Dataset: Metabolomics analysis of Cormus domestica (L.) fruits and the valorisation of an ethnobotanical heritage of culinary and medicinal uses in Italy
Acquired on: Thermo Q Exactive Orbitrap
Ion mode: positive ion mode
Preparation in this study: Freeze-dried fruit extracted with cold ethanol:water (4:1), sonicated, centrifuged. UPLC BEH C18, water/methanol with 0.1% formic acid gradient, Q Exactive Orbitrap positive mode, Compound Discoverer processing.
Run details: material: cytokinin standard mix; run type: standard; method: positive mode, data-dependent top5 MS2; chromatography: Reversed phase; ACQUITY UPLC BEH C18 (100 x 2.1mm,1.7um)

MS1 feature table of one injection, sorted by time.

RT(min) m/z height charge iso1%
7.80 251.050 1.7e5 - -
7.81 255.195 4.9e5 - -
7.81 247.167 4.5e5 - -
7.81 227.164 1.9e5 - -
7.81 142.962 1.7e5 - -
7.83 207.174 5.0e5 - -
7.84 255.159 1.4e6 - -
7.84 197.165 5.4e5 - -
7.84 272.185 5.3e5 - -
7.84 283.151 2.7e5 - -
7.84 199.094 1.9e5 - -
7.85 172.169 5.6e5 - -
7.85 149.023 4.9e5 - -
7.85 329.078 4.3e5 - -
7.85 115.039 3.1e5 - -
7.85 149.018 3.1e5 - -
7.85 279.193 2.9e5 - -
7.85 229.068 2.9e5 - -
7.85 304.261 2.5e5 - -
7.85 247.012 1.9e5 - -
7.85 302.937 1.8e5 - -
7.85 112.039 1.5e5 - -
7.85 167.067 1.4e5 - -
7.87 183.138 5.2e5 - -
7.87 321.144 2.8e5 - -
7.87 179.107 2.3e5 - -
7.87 197.010 1.8e5 - -
7.88 231.159 4.4e5 - -
7.88 160.990 1.9e5 - -
7.90 85.065 1.6e5 - -
7.91 226.180 1.2e6 - -
7.91 289.177 7.0e5 - -
7.91 191.104 2.4e5 - -
7.91 321.167 2.2e5 - -
7.91 216.922 1.8e5 - -
7.91 206.071 1.4e5 - -
7.92 187.180 9.7e5 - -
7.92 299.212 4.2e5 - -
7.92 127.075 2.8e5 - -
7.92 210.149 1.5e5 - -
